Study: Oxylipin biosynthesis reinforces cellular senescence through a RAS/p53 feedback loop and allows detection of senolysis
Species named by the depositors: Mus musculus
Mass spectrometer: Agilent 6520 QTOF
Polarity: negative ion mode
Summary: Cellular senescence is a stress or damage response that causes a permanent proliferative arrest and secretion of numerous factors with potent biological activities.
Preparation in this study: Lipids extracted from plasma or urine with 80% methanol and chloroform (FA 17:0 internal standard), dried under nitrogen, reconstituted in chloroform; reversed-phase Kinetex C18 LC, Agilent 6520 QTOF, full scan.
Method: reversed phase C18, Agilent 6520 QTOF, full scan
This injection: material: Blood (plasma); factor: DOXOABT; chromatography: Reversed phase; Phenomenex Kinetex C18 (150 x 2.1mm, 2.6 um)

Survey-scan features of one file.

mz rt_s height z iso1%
414.202 931 1.2e3 - -
281.246 932 2.2e3 - -
197.963 933 2.7e3 - -
194.082 934 1.5e3 - -
345.201 934 1.3e3 - -
101.003 935 1.6e3 - -
325.183 937 1.5e3 - -
213.146 937 1.3e3 - -
195.136 938 1.3e3 - -
129.055 939 1.9e3 - -
249.151 939 1.7e3 - -
157.122 940 1.3e3 - -
315.246 940 1.2e3 - -
91.022 942 2.1e3 - -
371.327 943 2.0e3 - -
139.075 945 1.5e3 - -
301.179 946 1.8e3 - -
339.208 946 1.4e3 - -
239.135 946 1.3e3 - -
294.216 948 1.5e3 - -
447.139 948 1.2e3 - -
669.166 949 2.7e3 1 32
285.032 949 1.4e3 - -
617.281 952 1.4e3 - -
275.167 952 1.3e3 - -
153.091 953 1.2e3 - -
127.075 954 1.4e3 - -
301.175 954 1.2e3 - -
281.244 956 1.8e3 - -
478.198 956 1.6e3 - -
321.179 958 1.6e3 - -
249.965 958 1.2e3 - -
257.172 961 2.9e3 - -
449.162 961 1.4e3 - -
141.092 963 1.3e3 - -
613.292 964 1.3e3 - -
139.079 965 1.4e3 - -
195.135 965 1.3e3 - -
355.174 968 2.2e3 - -
269.192 969 3.0e3 - -
281.243 970 1.3e3 - -
396.191 970 1.2e3 - -
649.341 973 2.2e3 - -
217.001 973 2.1e3 - -
213.148 973 1.7e3 - -
649.350 974 1.9e3 - -
337.206 974 1.9e3 - -
731.355 976 1.5e3 - -
425.262 976 1.2e3 - -
703.352 976 1.2e3 - -
249.967 976 1.2e3 - -
257.156 979 2.7e3 - -
733.345 979 1.4e3 - -
213.145 979 1.3e3 - -
169.087 981 1.3e3 - -
217.003 982 3.0e3 - -
301.179 983 2.8e3 - -
197.962 984 1.8e3 - -
301.182 985 3.0e3 - -
213.149 985 1.6e3 - -
249.183 986 2.2e3 - -
281.246 987 1.5e3 - -
520.911 988 2.3e3 - -
311.143 991 3.2e3 - -
325.232 991 2.2e3 - -
285.032 991 1.5e3 - -
326.189 993 1.2e3 - -
229.177 994 1.9e3 - -
215.129 994 1.3e3 - -
257.172 994 1.3e3 - -
170.944 995 1.8e3 - -
321.189 997 1.3e3 - -
197.963 1002 2.1e3 - -
1055.950 1002 1.3e3 - -
276.168 1003 2.4e3 - -
231.138 1003 2.2e3 - -
295.225 1003 1.6e3 - -
362.941 1003 1.5e3 - -
587.281 1003 1.5e3 - -
401.190 1005 1.3e3 - -
129.056 1007 1.7e3 - -
583.296 1010 1.3e3 - -
319.225 1012 1.3e3 - -
703.407 1017 1.8e3 - -
153.091 1017 1.4e3 - -
520.911 1019 2.8e3 - -
186.103 1019 1.9e3 - -
311.217 1019 1.5e3 - -
339.217 1019 1.5e3 - -
268.954 1021 1.3e3 - -
199.167 1022 2.9e3 - -
325.232 1022 2.3e3 - -
321.198 1022 2.3e3 - -
221.154 1023 2.9e3 1 17
653.302 1023 1.7e3 - -
129.057 1023 1.5e3 - -
299.252 1023 1.3e3 - -
377.202 1025 3.0e3 - -
319.223 1025 1.2e3 - -
195.138 1027 1.3e3 - -
